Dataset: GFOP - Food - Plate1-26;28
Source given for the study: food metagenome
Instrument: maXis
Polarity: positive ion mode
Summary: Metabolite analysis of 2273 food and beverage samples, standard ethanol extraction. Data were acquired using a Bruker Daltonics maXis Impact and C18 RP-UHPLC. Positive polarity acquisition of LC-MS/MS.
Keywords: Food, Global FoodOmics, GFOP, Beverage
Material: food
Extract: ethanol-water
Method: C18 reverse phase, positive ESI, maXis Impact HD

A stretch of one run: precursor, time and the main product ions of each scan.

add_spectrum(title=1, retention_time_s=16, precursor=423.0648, msms=[(80.950,262),(185.042,1817),(203.054,5673),(204.057,521),(245.059,397),(365.107,9999),(366.109,819),(367.111,470)])

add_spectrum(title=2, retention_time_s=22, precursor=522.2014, msms=[(117.002,3152),(119.017,3755),(123.045,1189),(127.039,809),(145.050,653),(155.071,1781),(161.027,2639),(176.074,926),(178.090,968),(183.066,4440),(281.070,2553),(340.143,7016),(341.146,1323),(522.202,9999)])

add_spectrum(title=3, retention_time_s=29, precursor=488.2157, msms=[(148.062,2359),(183.065,765),(202.110,708),(220.120,5004),(221.121,517),(326.161,784),(327.165,517),(382.174,9315),(383.177,1435),(488.215,9999)])

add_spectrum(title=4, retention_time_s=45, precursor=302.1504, msms=[(104.108,677),(122.019,2646),(139.033,677),(144.032,2411),(146.036,699),(166.046,1640),(181.050,5229),(182.050,878),(217.050,4184),(225.076,5781),(226.081,751),(261.076,9999),(262.078,1665),(273.113,834)])

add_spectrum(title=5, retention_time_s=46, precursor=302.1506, msms=[(122.019,3686),(144.031,2129),(146.037,911),(166.045,2002),(181.050,5878),(182.052,814),(217.049,5053),(218.055,836),(225.076,5649),(226.079,729),(260.069,897),(261.077,9999),(262.080,1498),(273.115,827)])

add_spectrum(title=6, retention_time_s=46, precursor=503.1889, msms=[(122.025,756),(123.033,114),(136.061,231),(140.035,168),(148.062,3808),(149.065,319),(160.063,271),(185.083,126),(202.111,805),(203.111,217),(220.120,2697),(221.124,339),(382.173,347),(503.189,9999)])

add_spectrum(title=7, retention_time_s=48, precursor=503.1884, msms=[(122.022,853),(136.062,359),(148.062,3474),(160.059,480),(202.111,1203),(220.118,3696),(221.123,952),(382.173,757),(503.191,9999)])

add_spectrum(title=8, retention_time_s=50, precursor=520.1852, msms=[(119.018,223),(181.051,9999),(182.054,496),(183.057,268),(299.061,1004),(358.130,519),(520.185,3171)])

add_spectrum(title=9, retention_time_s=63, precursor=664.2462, msms=[(148.064,680),(202.111,117),(220.121,384),(382.170,143),(502.192,1682),(503.198,420),(504.205,103),(622.026,727),(623.032,101),(664.245,9999)])

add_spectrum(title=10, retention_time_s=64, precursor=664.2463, msms=[(121.031,268),(148.062,624),(149.065,142),(160.062,106),(202.110,261),(220.122,607),(382.175,156),(502.190,1712),(503.200,306),(622.030,707),(664.245,9999)])

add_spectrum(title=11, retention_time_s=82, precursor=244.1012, msms=[(119.036,1103),(121.047,442),(124.040,9999),(125.046,483),(136.063,1086),(148.063,8832),(149.067,770),(160.063,2912),(162.075,442),(185.083,977),(186.087,437),(188.094,810),(202.110,1638),(220.119,1742)])

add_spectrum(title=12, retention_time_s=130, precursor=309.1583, msms=[(129.027,4619),(146.037,794),(151.040,3257),(173.053,2485),(181.051,6562),(182.053,810),(225.077,7519),(226.080,938),(231.066,3442),(242.058,682),(260.068,2012),(275.092,9999),(276.095,1514),(280.123,918)])

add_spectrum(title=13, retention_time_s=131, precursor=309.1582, msms=[(129.027,4868),(146.037,774),(151.040,3047),(173.053,2420),(181.050,6835),(182.052,781),(225.077,7543),(226.079,848),(231.066,3493),(242.058,918),(260.069,2101),(275.092,9999),(276.095,1638),(280.122,859)])

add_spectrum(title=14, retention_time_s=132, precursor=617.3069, msms=[(225.075,1141),(275.094,764),(280.124,1251),(309.158,9999),(393.971,846),(427.138,2409),(455.988,734),(475.995,880),(477.990,1891),(499.163,1200),(540.007,4489),(558.015,1887),(558.233,5341),(559.236,1498)])

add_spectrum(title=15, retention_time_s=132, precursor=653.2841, msms=[(225.076,825),(427.142,1022),(455.138,2210),(499.162,752),(535.137,2419),(537.136,966),(544.215,3493),(545.225,1016),(558.233,3964),(559.239,950),(594.211,1689),(603.291,9999),(604.296,3567),(617.307,737)])

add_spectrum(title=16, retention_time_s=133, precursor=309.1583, msms=[(129.027,5151),(146.037,726),(151.040,3215),(173.053,2462),(181.051,7118),(182.053,735),(225.077,7304),(226.080,802),(231.066,3733),(242.058,857),(260.068,2171),(275.092,9999),(276.095,1550),(280.123,828)])

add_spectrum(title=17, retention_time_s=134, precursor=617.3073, msms=[(225.077,1233),(275.091,865),(280.123,1401),(309.158,9999),(393.972,1283),(427.140,2220),(455.988,813),(475.995,1197),(477.990,2192),(499.161,1102),(540.007,4763),(558.016,1427),(558.234,5829),(559.235,1777)])

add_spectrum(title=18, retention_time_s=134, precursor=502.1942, msms=[(121.029,248),(160.063,2619),(188.094,212),(202.109,4287),(203.110,740),(220.120,9999),(221.123,1070),(502.194,3974)])

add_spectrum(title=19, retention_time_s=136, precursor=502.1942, msms=[(121.030,365),(160.063,3474),(161.063,264),(202.109,4716),(203.116,429),(220.120,9999),(221.121,1311),(502.193,3818)])

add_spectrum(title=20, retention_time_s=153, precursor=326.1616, msms=[(107.051,1448),(148.062,9999),(149.062,576),(220.120,2978),(326.159,1284)])

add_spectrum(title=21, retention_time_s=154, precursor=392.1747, msms=[(135.083,384),(145.100,305),(147.080,507),(149.095,900),(163.113,243),(165.092,219),(173.096,218),(191.108,1109),(235.134,917),(253.144,5986),(254.148,643),(294.207,341),(312.218,9999),(313.221,1267)])

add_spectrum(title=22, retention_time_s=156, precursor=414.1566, msms=[(99.045,295),(147.079,321),(149.097,632),(173.098,279),(235.134,2512),(236.138,290),(257.117,263),(275.126,9999),(276.129,1395),(280.192,637),(294.208,259),(355.082,450),(414.157,5810)])

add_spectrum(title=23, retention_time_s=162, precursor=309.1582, msms=[(129.027,4753),(151.039,2785),(173.054,2754),(181.050,6303),(182.053,880),(220.040,643),(225.076,7109),(226.079,901),(231.066,3254),(232.069,768),(260.068,1257),(275.092,9999),(276.093,1037),(280.122,1177)])

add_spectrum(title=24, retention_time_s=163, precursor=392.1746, msms=[(131.084,831),(135.081,1032),(145.104,350),(147.082,709),(149.097,1322),(163.110,464),(165.091,514),(191.109,1454),(235.135,1172),(253.144,5732),(254.146,733),(294.210,550),(312.218,9999),(313.219,1418)])

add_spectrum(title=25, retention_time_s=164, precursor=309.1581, msms=[(129.027,5600),(146.036,878),(151.039,3320),(173.053,3476),(181.050,8481),(182.054,885),(225.077,9301),(226.079,885),(231.065,3925),(242.056,1027),(260.067,2280),(275.091,9999),(276.096,1998),(280.120,1598)])

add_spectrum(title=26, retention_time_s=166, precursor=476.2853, msms=[(133.099,635),(147.117,492),(149.096,625),(151.112,1864),(193.124,763),(237.150,4890),(238.151,691),(255.162,2827),(476.287,9999)])

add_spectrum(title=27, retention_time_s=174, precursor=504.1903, msms=[(121.030,239),(148.063,968),(211.043,277),(220.119,304),(239.039,329),(283.064,9999),(284.068,1844),(285.063,542),(342.140,219),(382.175,213),(445.118,3737),(446.121,884),(502.195,2015),(504.191,1627)])

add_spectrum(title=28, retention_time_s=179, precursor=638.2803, msms=[(177.056,308),(221.082,9999),(222.085,1255),(579.208,2336),(580.212,756),(581.209,208),(638.281,2307)])

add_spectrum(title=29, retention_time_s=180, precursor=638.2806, msms=[(177.055,316),(221.082,9999),(222.085,1402),(579.207,1947),(580.210,724),(638.279,1772)])

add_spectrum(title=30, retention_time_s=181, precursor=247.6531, msms=[(70.069,621),(84.083,4250),(86.099,1237),(103.056,3752),(106.052,376),(118.065,381),(120.082,9999),(121.084,793),(129.103,3620),(130.106,480),(152.147,811),(197.166,938)])

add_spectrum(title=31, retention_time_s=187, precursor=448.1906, msms=[(148.063,2961),(160.063,457),(202.109,934),(220.120,2158),(225.076,847),(248.115,461),(342.123,478),(382.173,1296),(383.114,448),(418.654,9999),(419.156,4775),(419.657,1299),(427.139,395),(448.191,943)])

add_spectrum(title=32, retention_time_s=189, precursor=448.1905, msms=[(148.062,3420),(160.062,1205),(202.109,1515),(220.120,2356),(225.078,637),(248.115,572),(351.086,415),(382.173,1036),(383.115,652),(418.654,9999),(419.155,5029),(419.657,1387),(427.139,635),(448.189,719)])

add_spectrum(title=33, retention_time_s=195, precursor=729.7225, msms=[(86.098,390),(101.071,365),(129.102,437),(147.076,2320),(186.089,499),(209.095,452),(227.102,708),(244.130,9999),(245.131,1110),(354.180,601),(426.282,875),(630.374,376),(694.402,495),(723.407,443)])

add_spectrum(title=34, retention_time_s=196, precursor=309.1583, msms=[(129.027,9999),(147.045,1188),(151.040,5995),(173.053,4326),(175.039,2301),(181.050,1064),(207.066,2273),(225.076,964),(231.066,927),(251.092,6908),(252.095,1085),(259.025,781),(274.048,1026),(275.093,1443)])

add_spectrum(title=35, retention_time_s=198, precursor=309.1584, msms=[(119.050,847),(129.027,7148),(147.045,1531),(151.040,4423),(173.054,3261),(175.040,3901),(181.050,1170),(207.066,3415),(225.077,1300),(231.064,840),(251.092,9999),(252.096,1351),(274.047,799),(275.092,1894)])

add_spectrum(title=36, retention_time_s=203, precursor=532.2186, msms=[(231.066,300),(265.087,418),(275.092,1053),(293.083,366),(297.113,449),(325.107,437),(342.111,446),(357.133,241),(458.119,223),(473.145,9999),(474.148,2815),(475.151,423),(532.219,783)])

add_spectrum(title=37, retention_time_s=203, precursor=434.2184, msms=[(86.100,291),(87.046,597),(129.103,272),(136.075,355),(146.117,569),(148.062,417),(159.075,277),(193.089,334),(195.066,9999),(196.070,1008),(201.127,254),(220.119,1334),(229.121,280),(434.219,1202)])

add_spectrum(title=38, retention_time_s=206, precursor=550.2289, msms=[(145.066,2942),(173.060,2737),(189.053,1704),(217.050,9999),(218.056,1649),(231.067,1658),(249.077,5229),(325.105,2093),(331.117,1111),(357.135,1463),(383.112,1584),(473.145,3762),(474.147,1288),(550.227,6425)])

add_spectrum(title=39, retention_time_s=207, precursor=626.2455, msms=[(192.124,1449),(220.120,4633),(221.124,782),(238.130,3357),(326.162,713),(344.173,2761),(345.174,671),(520.206,1949),(521.207,449),(541.009,1225),(622.031,689),(623.032,9999),(624.036,2588),(626.246,5615)])

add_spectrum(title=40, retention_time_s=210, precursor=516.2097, msms=[(135.045,1723),(136.062,184),(148.062,3657),(149.064,291),(153.055,129),(160.063,188),(185.084,87),(202.110,1078),(203.112,122),(220.120,2863),(221.123,366),(516.209,9999)])

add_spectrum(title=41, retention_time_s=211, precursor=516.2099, msms=[(129.103,285),(135.045,2059),(136.072,262),(148.062,4274),(149.064,456),(153.056,204),(160.064,184),(169.099,389),(202.109,1028),(203.114,174),(220.120,2927),(221.124,312),(282.183,161),(516.209,9999)])

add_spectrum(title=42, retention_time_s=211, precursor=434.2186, msms=[(87.046,1568),(107.050,5805),(120.081,1234),(123.045,3979),(129.101,1092),(136.078,1444),(140.048,1067),(155.071,5497),(183.065,9999),(184.069,938),(193.086,9013),(194.090,942),(252.159,1560),(434.216,3122)])

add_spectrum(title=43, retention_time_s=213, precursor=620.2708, msms=[(381.134,9545),(382.139,2451),(393.973,1625),(399.146,2859),(455.987,1413),(475.994,1638),(477.991,2946),(540.006,7377),(543.186,4892),(544.190,1329),(558.015,2353),(561.196,9999),(562.201,3318),(620.269,6332)])

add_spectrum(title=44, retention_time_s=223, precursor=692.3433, msms=[(129.103,3772),(136.076,2286),(157.098,4440),(185.093,6279),(239.104,2783),(254.114,2558),(274.105,2741),(292.167,3027),(361.137,2839),(458.189,5639),(460.206,2262),(536.274,4084),(588.229,2844),(692.340,9999)])

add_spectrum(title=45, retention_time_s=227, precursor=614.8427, msms=[(86.098,2035),(129.103,3032),(131.118,1180),(181.098,1457),(187.108,9999),(215.104,5956),(231.098,1384),(234.147,1897),(242.151,2522),(310.139,2474),(328.150,3610),(328.185,1643),(399.224,1474),(427.220,4145)])

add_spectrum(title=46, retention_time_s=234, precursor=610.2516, msms=[(107.051,606),(191.094,669),(192.125,2920),(220.120,9999),(221.125,1059),(238.131,6679),(239.133,779),(297.137,516),(326.162,853),(344.173,4729),(345.175,1233),(504.209,3711),(505.209,1146),(610.251,9086)])

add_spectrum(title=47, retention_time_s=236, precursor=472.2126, msms=[(107.050,9999),(108.053,554),(154.087,2859),(155.091,336),(183.148,349),(197.080,252),(258.113,484),(260.129,4633),(261.133,726),(272.127,281),(364.155,451),(365.158,335),(366.171,2492),(367.170,571)])

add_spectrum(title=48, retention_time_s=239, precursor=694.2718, msms=[(107.050,187),(110.073,103),(137.060,85),(148.063,1091),(160.062,151),(202.109,342),(207.065,588),(208.070,121),(220.120,856),(305.085,80),(337.107,197),(382.173,3120),(383.177,682),(694.272,9999)])

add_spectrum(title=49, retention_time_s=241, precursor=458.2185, msms=[(277.088,440),(291.100,281),(294.089,266),(309.113,867),(349.108,262),(366.110,649),(369.135,2524),(370.138,616),(381.134,9999),(382.138,2358),(383.140,360),(399.145,3493),(400.148,921),(458.218,423)])

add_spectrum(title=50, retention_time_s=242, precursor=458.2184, msms=[(137.060,363),(262.100,377),(277.086,586),(291.102,616),(309.112,1465),(349.109,491),(366.110,945),(369.135,3156),(370.137,560),(381.134,9999),(382.138,2497),(399.145,3278),(400.149,738),(458.219,365)])

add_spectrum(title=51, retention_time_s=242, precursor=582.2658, msms=[(129.103,336),(177.055,424),(192.126,360),(221.082,9999),(222.085,1208),(298.167,317),(316.177,257),(350.146,212),(523.199,479),(582.260,1333)])

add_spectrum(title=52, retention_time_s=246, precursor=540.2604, msms=[(86.098,533),(104.054,510),(107.051,1741),(120.079,642),(149.074,1023),(193.086,3217),(194.090,583),(195.066,9999),(196.069,1122),(199.181,1271),(227.175,900),(252.164,804),(260.109,870),(540.257,1784)])

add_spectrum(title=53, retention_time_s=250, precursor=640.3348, msms=[(136.076,2856),(165.055,894),(171.114,3750),(199.109,5165),(249.161,2566),(251.093,2419),(267.134,3213),(268.135,774),(277.153,681),(346.177,841),(357.133,2783),(364.187,9999),(365.190,2436),(558.173,987)])

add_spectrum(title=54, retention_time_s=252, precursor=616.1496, msms=[(137.062,3176),(165.056,1650),(207.067,1699),(251.092,1143),(252.098,992),(305.081,3750),(307.097,1022),(319.096,1987),(325.109,3005),(337.108,9999),(338.114,2002),(357.133,3652),(358.137,3127),(613.286,1730)])

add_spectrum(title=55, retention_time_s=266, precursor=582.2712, msms=[(107.051,1187),(120.086,600),(177.053,835),(221.082,9999),(222.083,1128),(223.084,548),(251.089,672),(524.195,704),(582.276,574)])

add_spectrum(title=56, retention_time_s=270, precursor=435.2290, msms=[(107.052,692),(226.088,874),(270.114,3994),(271.110,566),(376.157,9999),(377.161,2492),(378.161,315)])

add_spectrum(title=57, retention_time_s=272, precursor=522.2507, msms=[(107.050,819),(177.055,3842),(207.065,2441),(213.091,3095),(251.092,3864),(263.093,522),(271.097,9999),(272.099,1555),(273.143,834),(275.161,993),(463.177,6508),(464.181,2180),(488.130,558),(522.253,1863)])

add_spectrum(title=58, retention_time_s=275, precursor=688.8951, msms=[(107.049,2130),(120.084,2290),(136.075,3625),(166.087,2057),(171.114,4106),(185.166,6825),(199.108,5346),(213.162,2785),(226.156,2181),(267.135,6000),(364.187,9999),(365.190,2488),(559.326,2239),(672.409,5864)])

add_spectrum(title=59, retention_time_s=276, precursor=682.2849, msms=[(107.050,492),(147.043,718),(175.040,523),(177.057,539),(179.071,1371),(207.066,3010),(208.069,676),(221.081,9999),(222.085,1085),(403.137,476),(521.152,579),(623.212,895),(624.221,443),(682.288,966)])

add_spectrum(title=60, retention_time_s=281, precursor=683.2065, msms=[(107.050,338),(521.154,9999),(522.157,3606),(523.156,720),(524.146,213),(563.163,276),(683.205,1734)])

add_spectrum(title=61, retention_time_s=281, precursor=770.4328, msms=[(87.045,215),(145.028,153),(177.055,4787),(178.058,579),(608.379,224),(768.415,1590),(770.431,9999)])

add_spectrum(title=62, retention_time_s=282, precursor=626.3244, msms=[(107.050,418),(372.120,202),(456.989,247),(477.998,258),(478.990,249),(540.008,326),(541.009,1038),(559.016,285),(622.027,479),(623.032,9999),(624.036,2951)])

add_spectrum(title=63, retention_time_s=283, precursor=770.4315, msms=[(107.049,246),(159.092,227),(177.055,3757),(178.060,260),(221.081,187),(222.094,206),(608.383,220),(768.410,1245),(770.432,9999)])

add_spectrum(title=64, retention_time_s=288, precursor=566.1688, msms=[(137.060,6635),(138.069,922),(161.060,1952),(213.055,3105),(277.087,2507),(278.090,1094),(290.057,904),(305.082,5942),(306.092,1212),(309.109,798),(323.091,4990),(324.093,1100),(337.108,9999),(338.113,2164)])

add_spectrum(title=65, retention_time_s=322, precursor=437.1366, msms=[(107.051,1456),(383.085,648),(437.137,9999)])

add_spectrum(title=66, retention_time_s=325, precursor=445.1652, msms=[(107.050,2636),(119.047,550),(131.050,898),(145.029,2783),(147.045,9608),(151.075,643),(177.055,9999),(178.059,1379),(189.056,667),(223.077,1944),(255.102,7240),(256.109,942),(339.123,2629),(340.123,901)])

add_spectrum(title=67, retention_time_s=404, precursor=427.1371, msms=[(131.048,1017),(132.056,9999),(133.061,637),(147.079,4426),(159.080,4116),(160.082,444),(164.045,7070),(165.054,485),(173.094,4707),(174.098,567),(241.120,912),(255.134,719),(256.143,9135),(257.149,1865)])

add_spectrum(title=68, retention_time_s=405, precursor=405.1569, msms=[(83.051,646),(111.080,586),(117.072,242),(121.066,1003),(125.097,573),(135.081,9999),(136.087,1937),(147.082,1410),(159.081,486),(167.050,390),(173.096,1076),(201.128,2580),(202.132,277),(216.150,808)])

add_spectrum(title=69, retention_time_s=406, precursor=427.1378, msms=[(131.045,1039),(132.055,9999),(133.060,1083),(147.079,5497),(159.079,4094),(164.045,8305),(165.048,536),(173.094,6191),(174.098,612),(228.152,503),(241.120,2181),(256.143,8251),(257.147,984),(258.162,514)])

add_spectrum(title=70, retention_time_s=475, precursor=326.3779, msms=[(184.205,511),(186.222,3022),(326.377,9999)])

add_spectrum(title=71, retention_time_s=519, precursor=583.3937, msms=[(558.010,549),(583.391,9999)])

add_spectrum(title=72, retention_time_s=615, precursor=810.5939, msms=[(146.982,3264),(164.994,265),(184.074,9999),(185.078,515),(605.550,1620),(606.553,492),(627.532,2170),(628.536,681),(751.521,2568),(752.524,887),(753.531,311),(808.573,237),(810.595,3991)])

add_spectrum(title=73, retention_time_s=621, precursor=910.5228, msms=[(246.910,271),(283.020,264),(289.988,264),(303.988,368),(305.981,9999),(306.981,2154),(307.986,399),(605.548,269),(908.514,261),(910.521,3816)])

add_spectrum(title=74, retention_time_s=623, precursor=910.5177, msms=[(86.098,299),(102.092,219),(104.109,330),(283.018,430),(284.812,227),(289.981,224),(303.990,469),(305.981,9999),(306.981,2298),(307.992,641),(605.549,216),(908.529,492),(910.521,4257)])

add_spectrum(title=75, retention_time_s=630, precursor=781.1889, msms=[(146.984,890),(184.075,2324),(284.822,451),(285.015,673),(301.060,521),(342.779,533),(355.076,913),(356.068,837),(357.073,615),(358.067,579),(359.026,597),(431.088,486),(725.511,632),(781.183,9999)])

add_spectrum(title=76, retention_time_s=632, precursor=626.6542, msms=[(144.011,576),(190.903,958),(456.984,403),(476.994,482),(477.986,523),(541.003,523),(542.008,801),(559.018,1088),(623.034,9999),(624.034,5634),(625.036,555)])

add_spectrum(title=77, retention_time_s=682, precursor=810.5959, msms=[(97.104,538),(146.983,7724),(164.995,590),(216.922,625),(267.268,457),(605.548,3264),(606.557,1822),(627.532,3432),(628.529,1968),(629.532,839),(751.527,4594),(752.524,2981),(753.533,625),(810.597,9999)])

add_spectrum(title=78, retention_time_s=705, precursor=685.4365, msms=[(158.966,273),(216.922,649),(226.952,632),(683.430,257),(685.433,9999)])

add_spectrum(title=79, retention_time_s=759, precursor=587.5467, msms=[(90.978,564),(226.952,518),(585.531,1187),(587.549,9999)])

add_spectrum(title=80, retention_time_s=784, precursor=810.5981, msms=[(86.098,771),(146.983,8158),(164.992,410),(216.922,600),(467.254,562),(605.553,2768),(606.557,1243),(627.532,4868),(628.535,2210),(629.541,707),(751.524,5781),(752.524,3012),(753.539,691),(810.594,9999)])

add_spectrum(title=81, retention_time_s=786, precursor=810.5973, msms=[(86.099,594),(146.982,8207),(164.992,531),(184.072,705),(467.254,625),(605.550,2878),(606.551,1637),(627.534,5419),(628.533,2462),(629.543,529),(751.524,7406),(752.528,3325),(753.529,652),(810.596,9999)])
